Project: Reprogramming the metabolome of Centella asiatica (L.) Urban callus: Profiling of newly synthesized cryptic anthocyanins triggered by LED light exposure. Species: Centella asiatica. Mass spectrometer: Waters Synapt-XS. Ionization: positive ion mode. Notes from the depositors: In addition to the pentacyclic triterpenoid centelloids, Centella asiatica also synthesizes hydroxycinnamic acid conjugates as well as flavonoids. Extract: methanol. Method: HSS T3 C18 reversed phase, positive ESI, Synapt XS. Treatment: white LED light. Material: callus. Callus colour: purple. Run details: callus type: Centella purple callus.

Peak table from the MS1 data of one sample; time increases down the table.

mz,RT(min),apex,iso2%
367.191,6.01,2.4e2,-
158.015,6.02,2.4e2,-
385.078,6.02,2.2e2,-
389.172,6.02,5.6e2,-
238.173,6.02,4.3e2,-
361.164,6.02,2.7e2,-
194.131,6.02,2.5e2,-
209.145,6.02,2.3e2,-
280.115,6.03,2.6e2,-
209.142,6.03,2.2e2,-
585.335,6.03,3.3e2,-
191.011,6.05,2.4e2,-
224.146,6.05,2.7e2,-
434.164,6.06,2.4e2,-
434.157,6.07,2.4e2,-
199.045,6.07,2.5e2,-
187.141,6.07,2.5e2,-
387.206,6.08,6.8e2,-
211.163,6.08,3.7e2,-
378.238,6.08,3.5e2,-
280.116,6.08,2.3e2,-
171.161,6.09,2.6e2,-
245.115,6.10,3.1e2,-
378.244,6.10,4.1e2,-
388.216,6.11,5.3e2,-
340.195,6.11,5.0e2,-
247.185,6.11,2.6e2,-
158.974,6.12,2.8e2,-
227.105,6.12,4.2e2,-
241.172,6.12,3.0e2,-
359.201,6.12,2.2e2,-
227.101,6.13,3.9e2,-
200.003,6.13,5.1e2,-
303.142,6.14,2.2e2,-
354.318,6.14,2.3e2,-
289.072,6.15,4.5e2,-
245.115,6.15,3.0e2,-
244.153,6.15,2.8e2,-
377.138,6.16,5.9e2,-
224.145,6.17,4.2e2,-
418.167,6.17,3.4e2,-
399.122,6.17,3.2e2,-
225.144,6.17,2.8e2,-
404.185,6.18,6.2e2,-
531.195,6.18,3.7e2,-
224.148,6.18,2.8e2,-
207.081,6.18,7.2e2,-
409.144,6.18,3.9e2,-
299.123,6.19,4.4e2,-
409.136,6.20,4.8e2,-
299.128,6.20,3.3e2,-
334.164,6.20,2.8e2,-
479.303,6.20,2.6e2,-
392.252,6.20,2.5e2,-
442.274,6.20,2.3e2,-
280.115,6.21,2.8e2,-
344.205,6.21,3.1e2,-
158.973,6.22,3.7e2,-
350.180,6.24,5.6e2,-
420.092,6.24,2.5e2,-
441.268,6.24,6.8e2,-
305.183,6.24,2.8e2,-
385.220,6.24,3.8e2,-
280.118,6.24,3.4e2,-
158.013,6.24,2.2e2,-
516.251,6.25,4.6e2,-
344.209,6.25,4.0e2,-
428.245,6.25,3.7e2,-
391.185,6.25,5.7e2,-
313.149,6.25,4.0e2,-
223.587,6.26,3.7e2,-
420.107,6.26,2.9e2,-
312.216,6.26,7.6e2,-
391.190,6.26,5.0e2,-
431.186,6.26,4.7e2,-
408.253,6.26,2.8e2,-
160.145,6.27,2.3e2,-
441.269,6.28,5.9e2,-
300.178,6.29,4.6e2,-
171.162,6.29,2.9e2,-
280.113,6.29,2.4e2,-
384.100,6.29,2.9e2,-
187.141,6.29,2.2e2,-
163.090,6.32,2.2e2,-
277.139,6.32,3.8e2,-
330.143,6.32,3.0e2,-
224.141,6.32,2.7e2,-
263.160,6.33,5.0e2,-
330.139,6.33,2.7e2,-
330.150,6.33,2.5e2,-
516.249,6.34,3.2e2,-
457.145,6.34,2.9e2,-
467.261,6.34,4.3e2,-
171.162,6.35,3.6e2,-
248.133,6.35,3.4e2,-
214.104,6.36,2.3e2,-
248.129,6.36,3.0e2,-
357.109,6.36,2.8e2,-
354.315,6.36,2.7e2,-
158.109,6.36,2.5e2,-
423.131,6.37,2.4e2,-
507.207,6.37,7.4e2,-
370.199,6.39,7.0e2,-
300.177,6.39,4.6e2,-
441.265,6.39,4.3e2,-
375.152,6.39,3.3e2,-
185.140,6.39,2.3e2,-
463.178,6.40,5.2e2,-
398.142,6.41,3.0e2,-
463.159,6.41,2.8e2,-
245.113,6.41,4.6e2,-
463.168,6.41,4.6e2,-
479.298,6.41,5.2e2,-
532.192,6.41,2.9e2,-
195.129,6.42,5.7e2,-
428.244,6.42,2.6e2,-
197.095,6.42,2.5e2,-
280.119,6.42,2.9e2,-
245.204,6.42,2.4e2,-
328.205,6.42,2.1e2,-
171.164,6.43,3.1e2,-
229.114,6.44,5.4e2,-
428.251,6.44,2.6e2,-
280.114,6.44,2.6e2,-
338.169,6.44,2.9e2,-
400.212,6.45,4.6e2,-
405.203,6.45,3.4e2,-
194.133,6.45,2.3e2,-
441.265,6.45,4.2e2,-
354.311,6.45,2.5e2,-
171.162,6.46,3.2e2,-
247.185,6.46,2.9e2,-
279.181,6.46,2.4e2,-
263.158,6.47,2.7e2,-
301.096,6.48,3.2e2,-
328.209,6.48,2.3e2,-
309.117,6.48,2.2e2,-
194.134,6.48,2.2e2,-
178.101,6.48,2.5e2,-
472.177,6.49,3.3e2,-
245.115,6.49,4.4e2,-
191.007,6.49,3.2e2,-
464.212,6.49,4.4e2,-
469.165,6.49,3.0e2,-
306.179,6.49,2.7e2,-
305.179,6.52,2.4e2,-
405.153,6.52,3.7e2,-
405.146,6.52,3.9e2,-
305.173,6.52,2.9e2,-
427.190,6.53,5.3e2,-
349.175,6.53,5.0e2,-
516.254,6.53,4.7e2,-
516.263,6.53,3.9e2,-
445.196,6.53,6.4e2,-
249.079,6.53,5.9e2,-
426.223,6.53,3.2e2,-
431.180,6.54,4.5e2,-
405.205,6.54,6.9e2,-
348.126,6.54,4.1e2,-
231.069,6.55,6.1e2,-
348.131,6.55,4.0e2,-
409.202,6.55,2.6e2,-
431.187,6.55,3.8e2,-
445.201,6.55,6.6e2,-
375.153,6.57,3.8e2,-
439.208,6.57,4.2e2,-
199.103,6.57,4.0e2,-
280.120,6.57,3.4e2,-
354.312,6.58,2.3e2,-
370.199,6.58,6.7e2,-
171.161,6.58,2.7e2,-
291.200,6.58,2.3e2,-
158.974,6.60,3.1e2,-
405.201,6.60,2.2e2,-
190.104,6.60,4.8e2,-
245.115,6.60,4.0e2,-
324.217,6.60,2.9e2,-
535.160,6.60,2.2e2,-
440.154,6.61,5.3e2,-
411.151,6.62,4.1e2,-
447.182,6.62,3.7e2,-
429.168,6.62,2.3e2,-
434.200,6.62,2.5e2,-
469.166,6.63,6.1e2,-
387.138,6.63,4.4e2,-
434.191,6.63,2.6e2,-
773.484,6.63,2.3e2,-
367.181,6.64,3.2e2,-
405.204,6.65,3.4e2,-
354.306,6.66,2.3e2,-
640.365,6.66,3.2e2,-
445.207,6.67,2.4e2,-
280.118,6.67,2.6e2,-
194.132,6.67,2.3e2,-
535.144,6.67,2.3e2,-
441.276,6.68,3.0e2,-
187.142,6.68,2.7e2,-
243.156,6.68,4.3e2,-
447.221,6.68,3.7e2,-
243.151,6.69,5.8e2,-
